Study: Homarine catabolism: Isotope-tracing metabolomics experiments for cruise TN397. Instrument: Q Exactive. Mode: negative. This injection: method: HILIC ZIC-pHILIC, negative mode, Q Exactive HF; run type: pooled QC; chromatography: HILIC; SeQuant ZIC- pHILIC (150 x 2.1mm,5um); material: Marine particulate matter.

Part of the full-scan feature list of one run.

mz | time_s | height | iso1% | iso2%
151.062 | 205 | 1.5e5 | - | -
179.057 | 205 | 1.1e5 | - | -
174.067 | 205 | 1.1e5 | - | -
112.039 | 205 | 9.5e4 | - | -
213.089 | 205 | 9.4e4 | - | -
203.093 | 205 | 7.7e4 | - | -
178.026 | 205 | 7.6e4 | - | -
221.154 | 205 | 5.5e4 | - | -
139.061 | 205 | 5.3e4 | - | -
178.061 | 205 | 5.3e4 | - | -
227.105 | 205 | 4.8e4 | - | -
154.061 | 205 | 4.6e4 | - | -
124.034 | 205 | 4.0e4 | - | -
122.024 | 205 | 4.1e5 | - | -
248.767 | 205 | 1.0e5 | - | -
201.078 | 205 | 1.0e5 | - | -
249.177 | 205 | 8.0e4 | - | -
217.119 | 205 | 6.9e4 | - | -
226.950 | 205 | 5.1e4 | - | -
134.894 | 205 | 4.1e4 | - | -
82.953 | 206 | 3.5e5 | - | -
96.019 | 206 | 7.1e4 | - | -
137.054 | 206 | 5.9e4 | - | -
93.020 | 206 | 4.8e4 | - | -
149.054 | 206 | 4.2e4 | - | -
123.030 | 207 | 4.7e4 | - | -
176.082 | 209 | 8.2e4 | - | -
159.030 | 209 | 7.3e4 | - | -
164.065 | 209 | 6.9e4 | - | -
119.043 | 209 | 6.3e4 | - | -
124.058 | 209 | 5.8e4 | - | -
193.073 | 209 | 5.1e4 | - | -
228.089 | 211 | 6.7e4 | - | -
284.268 | 212 | 1.4e5 | - | -
117.019 | 212 | 1.0e5 | - | -
147.055 | 212 | 5.5e4 | - | -
95.060 | 213 | 1.1e5 | - | -
177.041 | 213 | 5.9e4 | - | -
115.014 | 213 | 5.0e4 | - | -
115.006 | 213 | 4.0e4 | - | -
76.969 | 214 | 4.5e5 | - | -
249.970 | 214 | 2.2e5 | - | -
336.328 | 214 | 8.8e4 | - | -
109.941 | 214 | 6.3e4 | - | -
154.086 | 215 | 1.3e5 | - | -
155.001 | 215 | 8.1e4 | - | -
132.019 | 215 | 4.0e4 | - | -
139.006 | 216 | 5.2e4 | - | -
103.039 | 216 | 2.7e5 | - | -
200.057 | 216 | 6.3e4 | - | -
141.066 | 216 | 6.1e4 | - | -
131.043 | 216 | 5.4e4 | - | -
218.105 | 216 | 4.7e4 | - | -
95.979 | 217 | 3.1e5 | - | -
61.027 | 217 | 1.1e5 | - | -
150.030 | 217 | 9.2e4 | - | -
107.060 | 217 | 6.3e4 | - | -
112.014 | 217 | 4.0e4 | - | -
61.002 | 218 | 3.0e5 | - | -
109.051 | 218 | 1.1e5 | - | -
61.043 | 218 | 6.4e4 | - | -
249.178 | 219 | 6.2e4 | - | -
87.008 | 221 | 3.1e5 | - | -
230.105 | 221 | 9.1e4 | - | -
311.169 | 221 | 5.5e4 | - | -
207.088 | 221 | 4.2e4 | - | -
159.067 | 222 | 5.0e5 | - | -
138.066 | 222 | 4.2e5 | - | -
115.039 | 222 | 3.6e5 | - | -
67.029 | 222 | 3.3e5 | - | -
116.024 | 222 | 3.3e5 | - | -
134.071 | 222 | 3.2e5 | - | -
99.019 | 222 | 3.2e5 | - | -
89.013 | 222 | 2.8e5 | - | -
146.071 | 222 | 2.7e5 | - | -
172.062 | 222 | 2.7e5 | - | -
161.082 | 222 | 2.1e5 | - | -
160.062 | 222 | 2.1e5 | - | -
94.029 | 222 | 1.9e5 | - | -
117.019 | 222 | 1.8e5 | - | -
148.062 | 222 | 1.8e5 | - | -
165.077 | 222 | 1.8e5 | - | -
161.046 | 222 | 1.7e5 | - | -
173.046 | 222 | 1.5e5 | - | -
133.040 | 222 | 1.4e5 | - | -
137.046 | 222 | 1.4e5 | - | -
188.057 | 222 | 1.1e5 | - | -
211.073 | 222 | 1.1e5 | - | -
158.071 | 222 | 1.1e5 | - | -
139.050 | 222 | 1.0e5 | - | -
125.071 | 222 | 9.4e4 | - | -
169.051 | 222 | 9.1e4 | - | -
187.073 | 222 | 8.9e4 | - | -
155.035 | 222 | 7.7e4 | - | -
201.089 | 222 | 7.7e4 | - | -
189.089 | 222 | 7.7e4 | - | -
137.071 | 222 | 7.0e4 | - | -
164.057 | 222 | 6.1e4 | - | -
99.055 | 222 | 5.6e4 | - | -
175.098 | 222 | 5.6e4 | - | -
85.003 | 222 | 4.4e4 | - | -
90.009 | 223 | 4.9e5 | - | -
171.067 | 223 | 4.9e5 | 15 | -
96.056 | 223 | 4.1e5 | - | -
186.078 | 223 | 3.7e5 | 12 | -
108.056 | 223 | 3.4e5 | - | -
175.062 | 223 | 3.0e5 | - | -
121.040 | 223 | 2.8e5 | - | -
173.083 | 223 | 2.6e5 | - | -
189.078 | 223 | 2.5e5 | - | -
119.060 | 223 | 1.9e5 | - | -
119.024 | 223 | 1.8e5 | - | -
160.051 | 223 | 1.6e5 | - | -
190.073 | 223 | 1.6e5 | - | -
146.035 | 223 | 1.6e5 | - | -
174.078 | 223 | 1.5e5 | - | -
94.040 | 223 | 1.3e5 | - | -
200.094 | 223 | 1.3e5 | - | -
216.089 | 223 | 1.2e5 | - | -
213.089 | 223 | 1.2e5 | - | -
191.093 | 223 | 1.2e5 | - | -
156.056 | 223 | 1.1e5 | - | -
164.046 | 223 | 1.1e5 | - | -
183.067 | 223 | 1.1e5 | - | -
117.045 | 223 | 9.2e4 | - | -
196.062 | 223 | 8.7e4 | - | -
110.024 | 223 | 8.3e4 | - | -
229.084 | 223 | 7.9e4 | - | -
149.054 | 223 | 6.3e4 | - | -
93.020 | 223 | 6.2e4 | - | -
223.073 | 223 | 5.4e4 | - | -
116.034 | 223 | 5.1e4 | - | -
239.113 | 223 | 5.0e4 | - | -
123.030 | 223 | 4.2e4 | - | -
61.998 | 224 | 1.7e5 | - | -
114.019 | 224 | 1.5e5 | - | -
185.083 | 224 | 1.4e5 | - | -
210.078 | 224 | 1.3e5 | - | -
249.098 | 224 | 9.8e4 | - | -
228.089 | 224 | 8.5e4 | - | -
110.071 | 224 | 7.1e4 | - | -
255.100 | 224 | 4.9e4 | - | -
103.029 | 225 | 7.0e4 | - | -
105.982 | 225 | 6.5e4 | - | -
106.097 | 225 | 6.2e4 | - | -
249.184 | 225 | 4.8e4 | - | -
113.023 | 226 | 5.1e4 | - | -
221.154 | 226 | 8.0e4 | - | -
182.047 | 226 | 4.7e4 | - | -
127.050 | 227 | 1.2e5 | - | -
147.030 | 227 | 1.1e5 | - | -
248.766 | 227 | 7.8e4 | - | -
111.008 | 227 | 5.0e4 | - | -
78.918 | 227 | 4.7e4 | - | -
152.082 | 228 | 5.5e4 | - | -
211.912 | 228 | 5.3e4 | - | -
152.038 | 228 | 5.0e4 | - | -
135.038 | 228 | 4.6e4 | - | -
61.969 | 229 | 5.6e4 | - | -
124.037 | 229 | 4.0e4 | - | -
214.080 | 230 | 1.0e5 | - | -
180.077 | 230 | 5.6e4 | - | -
170.996 | 231 | 8.4e4 | - | -
176.057 | 231 | 7.4e4 | - | -
109.941 | 231 | 6.3e4 | - | -
95.979 | 232 | 3.4e5 | - | -
191.057 | 232 | 6.7e4 | - | -
91.039 | 232 | 6.2e4 | - | -
222.970 | 232 | 5.7e4 | - | -
215.092 | 233 | 9.9e4 | - | -
82.960 | 233 | 7.4e4 | - | -
230.105 | 233 | 5.7e4 | - | -
207.066 | 234 | 4.2e5 | - | -
179.057 | 234 | 1.5e5 | - | -
112.051 | 234 | 1.4e5 | - | -
140.046 | 234 | 1.2e5 | - | -
84.027 | 234 | 1.1e5 | - | -
163.076 | 234 | 1.1e5 | - | -
135.970 | 234 | 7.9e4 | - | -
178.061 | 234 | 7.4e4 | - | -
217.084 | 234 | 5.6e4 | - | -
193.073 | 234 | 5.3e4 | - | -
221.154 | 234 | 5.0e4 | - | -
218.105 | 234 | 4.8e4 | - | -
208.110 | 235 | 8.3e4 | - | -
237.089 | 235 | 5.6e4 | - | -
119.043 | 235 | 5.0e4 | - | -
132.019 | 235 | 4.4e4 | - | -
255.100 | 235 | 4.0e4 | - | -
211.097 | 236 | 1.2e5 | - | -
215.009 | 236 | 6.7e4 | - | -
239.140 | 236 | 6.4e4 | - | -
220.083 | 236 | 5.9e4 | - | -
134.046 | 237 | 1.5e5 | - | -
72.016 | 237 | 1.2e5 | - | -
137.054 | 237 | 7.0e4 | - | -
119.048 | 237 | 5.8e4 | - | -
172.957 | 237 | 9.9e4 | - | -
95.975 | 237 | 8.0e4 | - | -
99.008 | 237 | 5.2e4 | - | -
